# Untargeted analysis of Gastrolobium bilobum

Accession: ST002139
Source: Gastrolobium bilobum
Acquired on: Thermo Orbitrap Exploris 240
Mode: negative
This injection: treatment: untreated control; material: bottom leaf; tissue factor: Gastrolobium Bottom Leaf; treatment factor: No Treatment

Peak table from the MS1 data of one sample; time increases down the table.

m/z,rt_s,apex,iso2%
197.0068,67,9.0e4,-
335.0625,67,6.6e4,-
88.0040,67,1.1e5,-
102.0196,67,7.9e4,-
291.9477,67,6.6e4,-
435.9585,67,4.9e4,-
228.0838,67,9.1e4,-
418.9553,67,7.9e4,-
63.5042,67,5.1e4,-
433.2079,67,3.3e5,-
434.0940,67,2.9e5,-
321.0465,68,2.9e5,-
254.0293,68,2.2e5,-
240.0361,68,1.2e5,-
231.9241,68,7.3e4,-
233.9363,68,5.7e4,-
568.2610,68,1.8e5,-
254.0013,68,1.8e5,-
226.9817,68,1.3e5,-
280.9157,68,1.1e5,-
254.0377,68,1.0e5,-
369.0862,68,8.2e4,-
100.0040,68,6.3e4,-
423.1795,68,5.1e4,-
450.1979,68,2.6e5,-
311.1687,68,8.2e4,-
289.9242,68,7.0e4,-
146.9233,68,5.4e4,-
551.2708,68,3.5e5,-
287.1501,68,1.3e5,-
245.0069,68,1.1e5,-
180.8127,68,8.1e4,-
325.1844,68,7.5e4,-
242.0670,68,2.4e5,-
262.9052,68,7.0e4,-
307.9348,69,1.7e5,-
215.0925,69,7.4e4,-
68.0142,69,6.5e4,-
311.1348,69,6.4e4,-
272.0260,69,4.0e5,-
395.1556,69,6.2e4,-
347.0396,69,5.9e4,-
63.5042,69,6.1e4,-
257.0229,69,5.9e4,-
82.9719,69,5.6e4,-
197.0068,69,5.0e4,-
323.0233,69,1.1e5,-
184.0364,69,7.4e4,-
231.9393,69,5.3e4,-
227.0615,69,7.0e4,-
417.0787,70,2.3e5,-
291.0725,70,7.6e4,-
342.9870,70,1.3e5,-
255.0121,70,1.0e5,-
412.1459,70,8.5e4,-
365.0507,70,6.5e4,-
383.9908,70,6.4e4,-
418.8647,70,5.6e4,-
441.1613,70,1.7e5,-
129.9758,70,9.5e4,-
209.0666,70,6.4e4,-
388.9926,70,6.2e4,-
431.1327,70,5.5e4,-
143.0349,70,5.1e4,-
317.0879,70,1.7e5,-
351.0570,70,7.2e4,-
357.0553,70,6.0e5,-
100.9336,70,1.9e5,-
407.0520,70,1.6e5,-
439.1820,70,1.4e5,-
128.9596,70,1.3e5,-
253.9929,70,1.0e5,-
131.0350,70,7.8e4,-
459.1544,70,5.3e4,-
456.1728,70,1.0e5,-
174.0168,70,5.3e4,-
311.0498,70,8.6e4,-
134.0473,70,4.7e4,-
227.0568,71,1.3e5,-
391.1359,71,9.3e4,-
321.0828,71,8.9e4,-
236.8304,71,5.9e4,-
489.1972,71,5.4e4,-
340.9213,71,1.3e5,-
176.8172,71,4.8e4,-
196.0543,71,6.8e4,-
289.9241,71,5.1e4,-
325.0777,71,2.5e5,-
296.9815,71,1.2e5,-
147.0663,71,4.0e5,-
393.1014,71,8.0e4,-
325.1141,72,4.3e5,-
347.0985,72,6.0e4,-
539.2135,72,5.4e4,-
149.0456,72,4.6e5,-
569.2234,72,9.5e4,-
315.0853,72,8.1e4,-
479.2499,72,7.0e4,-
348.0934,72,6.8e4,-
426.1983,72,6.0e4,-
436.8748,72,8.4e4,-
328.0788,72,6.8e4,-
253.0314,72,2.4e5,-
68.9957,72,8.3e4,-
212.0412,72,1.1e5,-
496.2398,72,1.1e5,-
185.0222,72,9.3e4,-
146.9234,72,8.5e4,-
61.9892,72,7.9e4,-
586.2136,72,7.2e4,-
68.0142,72,5.3e4,-
186.8976,72,9.9e4,-
240.9021,73,8.4e4,-
213.8831,73,6.9e4,-
189.9315,73,1.5e5,-
503.2108,73,9.8e4,-
239.9033,73,6.6e4,-
216.8769,73,6.1e5,-
258.0255,73,5.2e5,-
243.8993,73,2.8e5,-
212.8847,73,1.4e5,-
157.8719,73,1.2e5,-
245.8947,73,1.0e5,-
314.0519,73,9.6e4,-
189.8636,73,5.0e4,-
425.1946,73,1.5e5,-
84.0091,73,1.3e5,-
146.9660,73,3.6e5,-
316.7391,73,1.1e5,-
379.0996,73,6.6e4,-
215.8803,73,6.5e4,-
50.2463,73,5.3e4,-
448.1831,73,4.7e4,-
447.0933,73,2.3e5,-
449.2029,73,1.3e5,-
342.1405,73,5.4e4,-
277.0395,74,1.6e5,-
224.9088,74,1.6e5,-
474.2344,74,6.1e4,-
240.0360,74,5.9e4,-
98.9068,74,4.7e4,-
340.1248,74,9.5e4,-
510.0887,74,7.6e4,-
168.8871,74,8.3e4,-
124.9840,74,6.8e4,-
325.1506,74,6.5e4,-
451.1377,74,5.9e4,-
390.1041,74,5.4e4,-
537.1979,74,5.2e4,-
294.0467,74,4.8e4,-
188.9331,74,1.4e5,-
122.0247,74,7.3e4,-
298.0778,74,6.0e4,-
281.0878,74,5.7e4,-
231.9385,74,5.2e4,-
461.1666,74,2.1e5,-
466.1930,74,1.7e5,-
194.9243,74,8.6e4,-
478.1566,74,3.8e5,-
155.8742,74,2.0e5,-
394.0991,74,2.0e5,-
331.1037,74,1.3e5,-
226.9092,74,6.4e4,-
328.1249,74,6.2e4,-
325.1842,74,5.4e4,-
426.1617,74,5.1e4,-
187.8554,74,4.9e4,-
377.1089,75,2.0e5,-
552.2740,75,1.2e5,-
68.9958,75,1.0e5,-
145.9417,75,4.8e4,-
506.1878,75,1.0e5,-
309.1192,75,9.4e4,-
462.1701,75,5.0e4,-
568.2610,75,3.9e5,-
192.9287,75,1.5e5,-
102.9488,75,1.2e5,-
326.1091,75,8.8e4,-
565.2864,75,6.6e4,-
458.1516,75,5.6e5,-
551.2709,75,3.8e5,-
431.1328,75,1.0e5,-
541.2420,75,9.7e4,-
489.1975,75,7.8e4,-
547.1570,75,6.6e4,-
425.1765,75,5.1e4,-
207.9186,75,2.7e5,-
441.1613,75,2.5e5,-
495.1470,75,1.1e5,-
163.9288,75,5.6e4,-
323.1349,75,1.8e5,-
197.0092,75,7.6e4,-
159.8868,75,7.4e4,-
311.1347,75,6.6e4,-
136.9098,75,6.4e4,-
146.0346,75,6.3e4,-
144.9433,75,5.5e4,-
89.0244,76,4.8e5,-
163.9857,76,5.0e4,-
456.1722,76,2.0e5,-
